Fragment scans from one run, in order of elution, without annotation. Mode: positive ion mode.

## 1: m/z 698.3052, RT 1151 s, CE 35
681.074; 10000 | 470.893; 7559 | 565.265; 6895 | 516.934; 6465 | 362.987; 4971 | 653.488; 4285 | 634.983; 3381 | 206.883; 3372 |
445.086; 2917

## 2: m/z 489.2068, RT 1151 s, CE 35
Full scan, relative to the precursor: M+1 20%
149.045; 10000 | 466.940; 2781 | 409.357; 2664 | 423.491; 2610 | 212.936; 2311 | 426.911; 2168 | 471.250; 2028 | 147.044; 1464 |
429.432; 1459 | 355.035; 1405

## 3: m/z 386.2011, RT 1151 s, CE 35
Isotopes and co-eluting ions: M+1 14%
294.970; 10000 | 258.946; 4275 | 368.661; 4080 | 264.177; 3606 | 281.929; 3376 | 366.446; 2389 | 367.679; 1779 | 339.681; 1650 |
127.046; 1501 | 326.314; 1281

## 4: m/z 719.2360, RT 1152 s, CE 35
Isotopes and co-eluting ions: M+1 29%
396.067; 10000 | 570.249; 9702 | 379.281; 5161 | 622.123; 5005 | 301.188; 4600 | 583.136; 4216 | 537.428; 3469 | 365.336; 3137 |
557.065; 3025 | 313.304; 2260

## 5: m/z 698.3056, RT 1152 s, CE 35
568.466; 10000 | 549.900; 4551 | 680.127; 3479

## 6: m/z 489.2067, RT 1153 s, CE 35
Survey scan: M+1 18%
149.023; 10000 | 471.204; 6567 | 359.239; 1842 | 391.240; 1836 | 307.227; 1826 | 357.201; 1588 | 422.504; 1531 | 265.001; 1425 |
445.272; 1405 | 428.364; 1155

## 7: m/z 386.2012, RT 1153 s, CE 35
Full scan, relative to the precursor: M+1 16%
295.095; 10000 | 258.998; 7842 | 324.219; 7363 | 326.089; 6069 | 342.125; 4189 | 178.061; 3684 | 368.353; 3145 | 297.889; 2898 |
208.875; 2832 | 307.167; 2520

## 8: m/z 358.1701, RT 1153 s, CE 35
325.030; 10000 | 342.928; 8071 | 341.847; 8062 | 340.777; 7476 | 295.946; 6284 | 295.139; 6182 | 258.732; 3159 | 259.799; 2175 |
256.123; 2051 | 288.897; 2024

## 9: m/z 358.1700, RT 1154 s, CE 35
294.983; 10000 | 340.829; 5698 | 258.834; 3870 | 294.334; 2078 | 208.955; 1200 | 339.758; 900 | 114.992; 719 | 258.037; 651 |
225.890; 397 | 150.116; 300

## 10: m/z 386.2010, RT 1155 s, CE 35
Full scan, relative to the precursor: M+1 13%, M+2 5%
294.986; 10000 | 114.969; 9058 | 368.358; 8340 | 340.384; 3811 | 366.126; 2898 | 254.018; 2761 | 314.310; 2101 | 280.145; 1984 |
358.666; 1238 | 241.245; 915

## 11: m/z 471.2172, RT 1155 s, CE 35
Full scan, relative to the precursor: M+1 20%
265.151; 10000 | 369.096; 9175 | 341.050; 1407 | 427.187; 1177 | 455.040; 800 | 323.774; 674 | 360.816; 630 | 345.717; 620 |
295.079; 543 | 293.882; 475

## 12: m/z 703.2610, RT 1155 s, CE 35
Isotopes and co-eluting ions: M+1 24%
363.133; 10000 | 533.263; 4058 | 361.172; 3071 | 639.547; 2744 | 611.243; 1238 | 649.545; 1033 | 555.272; 937

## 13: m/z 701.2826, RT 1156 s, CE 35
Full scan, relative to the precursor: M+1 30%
530.414; 10000 | 638.940; 1322 | 531.516; 1294 | 683.473; 1272 | 361.417; 1226 | 539.203; 838 | 569.026; 813 | 618.909; 726 |
461.814; 688 | 657.612; 621

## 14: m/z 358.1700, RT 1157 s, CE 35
295.015; 10000 | 340.811; 5112 | 258.761; 3403 | 294.343; 2064 | 208.898; 1003 | 339.882; 862 | 114.965; 818 | 258.003; 607 |
162.830; 389 | 178.945; 339

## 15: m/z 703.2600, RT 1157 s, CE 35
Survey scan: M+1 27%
492.552; 10000 | 571.205; 8267 | 533.425; 7666 | 532.706; 6372 | 657.043; 3481 | 363.064; 3330 | 423.004; 3113

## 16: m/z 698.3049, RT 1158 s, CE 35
530.511; 10000 | 539.430; 3149 | 360.874; 2922 | 654.926; 2898 | 682.878; 1907 | 531.111; 1840 | 566.747; 1097 | 569.407; 970 |
521.162; 871 | 567.405; 421

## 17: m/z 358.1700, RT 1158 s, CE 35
324.894; 10000 | 342.968; 7744 | 280.197; 7729 | 294.223; 5645 | 271.216; 3250 | 342.156; 2629 | 288.890; 2142 | 324.237; 1455 |
343.938; 1029 | 325.866; 998

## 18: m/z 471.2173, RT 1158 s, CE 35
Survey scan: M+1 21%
265.145; 10000 | 133.008; 7905 | 369.314; 6758 | 427.284; 5010 | 302.182; 4451 | 340.727; 3699 | 240.929; 3074 | 454.959; 2712 |
179.936; 1885 | 310.885; 1672

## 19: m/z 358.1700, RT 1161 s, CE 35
294.923; 10000 | 340.860; 4272 | 258.834; 3665 | 208.863; 1340 | 339.934; 1335 | 114.988; 652 | 226.045; 251 | 178.937; 212 |
149.967; 203

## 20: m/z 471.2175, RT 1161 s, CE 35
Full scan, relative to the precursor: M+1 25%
425.182; 10000 | 295.091; 3599 | 263.030; 2394 | 321.091; 2360 | 267.134; 2152 | 341.163; 2053 | 257.238; 1736 | 380.109; 1704 |
385.163; 1584 | 395.425; 1438

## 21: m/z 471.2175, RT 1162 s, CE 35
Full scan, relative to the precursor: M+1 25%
265.087; 10000 | 426.941; 7188 | 368.767; 5239 | 295.089; 3691 | 133.017; 2225 | 175.104; 1984 | 397.081; 1713 | 340.940; 1248 |
346.111; 1194 | 434.300; 944

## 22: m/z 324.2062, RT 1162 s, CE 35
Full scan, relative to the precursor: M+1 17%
268.172; 10000 | 212.099; 289

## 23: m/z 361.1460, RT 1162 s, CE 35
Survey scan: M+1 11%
324.888; 10000 | 342.978; 7705 | 280.247; 6328 | 271.088; 2781 | 294.302; 2686 | 342.196; 1708 | 288.914; 1561 | 306.783; 1364 |
296.927; 1305 | 295.950; 1119

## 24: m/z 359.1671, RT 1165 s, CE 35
295.007; 10000 | 340.789; 5688 | 258.865; 3462 | 208.801; 1392 | 340.177; 1069 | 296.008; 984 | 258.138; 869 | 115.007; 803 |
341.943; 482 | 339.300; 380

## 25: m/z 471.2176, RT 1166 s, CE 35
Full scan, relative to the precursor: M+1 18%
267.232; 10000 | 425.163; 9453 | 379.207; 8960 | 341.100; 6489 | 453.059; 6113 | 263.004; 5415 | 295.115; 5215 | 258.890; 4377 |
311.286; 3513 | 339.359; 2944

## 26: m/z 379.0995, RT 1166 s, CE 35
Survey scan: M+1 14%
247.130; 10000 | 361.200; 4170 | 264.818; 2128 | 337.343; 1411 | 338.066; 1267 | 333.083; 1066 | 267.186; 1021 | 217.166; 908 |
277.068; 826 | 335.136; 637

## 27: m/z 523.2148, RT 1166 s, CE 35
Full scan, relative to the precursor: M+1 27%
183.005; 10000 | 165.086; 1479 | 352.140; 773 | 353.167; 613 | 505.012; 378 | 314.997; 306

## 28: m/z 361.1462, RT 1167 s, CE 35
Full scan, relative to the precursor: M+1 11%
324.785; 10000 | 342.994; 6577 | 280.112; 3904 | 342.133; 3491 | 294.263; 3054 | 271.128; 2839 | 288.871; 1644 | 325.893; 1154 |
306.704; 1144 | 295.232; 992

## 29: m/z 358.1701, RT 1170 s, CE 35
294.975; 10000 | 340.761; 6011 | 258.834; 4280 | 294.347; 2800 | 208.860; 1506 | 295.996; 1259 | 115.021; 817 | 340.003; 709 |
257.944; 691 | 151.117; 556

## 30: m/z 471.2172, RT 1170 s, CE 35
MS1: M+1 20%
425.167; 10000 | 263.095; 5547 | 323.023; 3271 | 267.106; 2644 | 375.222; 2183 | 381.207; 1877 | 367.028; 1854 | 338.730; 1575 |
294.722; 1500 | 259.119; 1234

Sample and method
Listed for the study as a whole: Petroselinum crispum, blank sample
Instrument: LTQ-FT (Thermo Fisher Scientific)
Sample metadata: organism: Petroselinum crispum; cultivar: Paramount; treatment: cultivation shelf grown, 15N labeled; tissue: root
Title: LC-MS analysis of parsley
